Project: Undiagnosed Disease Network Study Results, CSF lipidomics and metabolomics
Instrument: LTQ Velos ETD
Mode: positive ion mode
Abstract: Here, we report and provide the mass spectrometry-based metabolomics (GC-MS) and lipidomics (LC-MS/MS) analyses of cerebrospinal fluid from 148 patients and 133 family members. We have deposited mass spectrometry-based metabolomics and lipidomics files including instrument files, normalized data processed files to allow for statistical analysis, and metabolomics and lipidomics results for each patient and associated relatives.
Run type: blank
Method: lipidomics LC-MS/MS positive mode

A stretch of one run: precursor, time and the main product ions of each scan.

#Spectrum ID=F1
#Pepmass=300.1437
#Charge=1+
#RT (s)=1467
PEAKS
98.084=12,
102.112=4,
137.064=5,
150.105=8,
177.996=11,
189.103=7,
206.199=8,
216.196=9,
226.000=7,
239.988=38,
245.143=29,
257.006=28,
258.855=10,
264.231=9,
265.271=13,
273.009=15,
282.231=100,
283.268=65
END

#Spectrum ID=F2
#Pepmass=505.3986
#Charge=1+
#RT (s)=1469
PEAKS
125.071=9,
227.225=7,
253.106=63,
267.069=20,
283.092=15,
335.255=8,
360.153=9,
369.947=6,
379.300=6,
385.317=7,
387.222=17,
389.217=9,
403.377=11,
416.057=11,
420.085=18,
420.980=16,
431.222=12,
445.306=40,
446.170=29,
447.241=18,
462.378=11,
468.078=8,
469.464=21,
471.709=20,
487.340=100,
488.275=36,
496.765=89,
497.471=43
END

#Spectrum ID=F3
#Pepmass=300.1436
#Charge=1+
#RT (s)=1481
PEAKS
159.961=19,
168.190=16,
170.998=33,
199.193=35,
210.114=15,
212.070=6,
240.170=67,
241.109=35,
245.277=13,
258.090=12,
258.949=15,
262.840=9,
282.238=100,
283.122=42
END

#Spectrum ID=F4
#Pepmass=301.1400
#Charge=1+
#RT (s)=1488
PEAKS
301.043=1,
301.060=1,
301.075=1,
301.091=1,
301.145=100,
301.200=1,
301.234=1,
301.248=1,
301.280=1
END

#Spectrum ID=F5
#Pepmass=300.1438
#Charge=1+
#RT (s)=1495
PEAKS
87.957=8,
163.174=17,
185.090=14,
195.168=13,
200.906=13,
214.836=7,
239.969=22,
240.950=100,
242.065=12,
242.841=22,
254.180=25,
256.917=11,
259.079=5,
264.248=15,
265.328=11,
282.248=67,
283.123=18
END

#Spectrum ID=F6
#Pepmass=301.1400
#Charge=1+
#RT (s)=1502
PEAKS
301.060=1,
301.075=1,
301.090=1,
301.145=100,
301.201=1,
301.217=1,
301.233=1,
301.248=1,
301.281=1
END

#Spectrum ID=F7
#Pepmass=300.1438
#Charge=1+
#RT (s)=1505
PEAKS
90.104=50,
96.121=93,
131.162=20,
215.143=27,
222.159=67,
239.878=91,
241.077=40,
242.153=32,
242.963=40,
282.262=91,
283.099=100,
284.213=62
END

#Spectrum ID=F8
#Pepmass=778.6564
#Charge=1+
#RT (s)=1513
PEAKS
693.477=2,
731.716=5,
743.598=100,
760.804=16,
761.636=34,
762.527=3,
763.437=3
END

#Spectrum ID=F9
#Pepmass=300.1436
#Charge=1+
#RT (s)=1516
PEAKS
171.203=9,
206.105=10,
212.185=10,
215.098=23,
226.191=26,
231.996=4,
240.027=58,
243.302=7,
245.148=47,
256.186=9,
271.244=15,
281.297=23,
282.282=60,
283.100=100
END

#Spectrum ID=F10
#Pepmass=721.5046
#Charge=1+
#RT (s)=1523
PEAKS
107.967=26,
116.108=15,
183.126=18,
250.267=17,
308.293=21,
309.296=25,
337.109=16,
343.057=34,
357.146=24,
397.273=58,
469.195=100,
526.188=18,
595.336=85,
634.955=18
END

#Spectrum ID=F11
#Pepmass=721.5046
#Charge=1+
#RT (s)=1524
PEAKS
397.294=34,
439.179=5,
454.500=11,
465.434=7,
469.376=18,
540.604=6,
563.538=5,
575.178=7,
594.666=12,
595.450=96,
603.169=6,
605.948=9,
622.655=6,
628.184=6,
635.783=7,
636.568=25,
658.429=5,
660.750=10,
661.650=30,
662.627=14,
663.513=23,
664.304=8,
685.485=33,
686.511=12,
702.660=40,
703.663=100,
704.517=35,
705.376=7
END

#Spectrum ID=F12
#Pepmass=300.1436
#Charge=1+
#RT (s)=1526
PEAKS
80.998=10,
112.093=15,
209.256=40,
213.031=19,
214.980=38,
222.744=14,
245.018=39,
272.239=11,
273.155=13,
282.312=100,
284.096=70
END
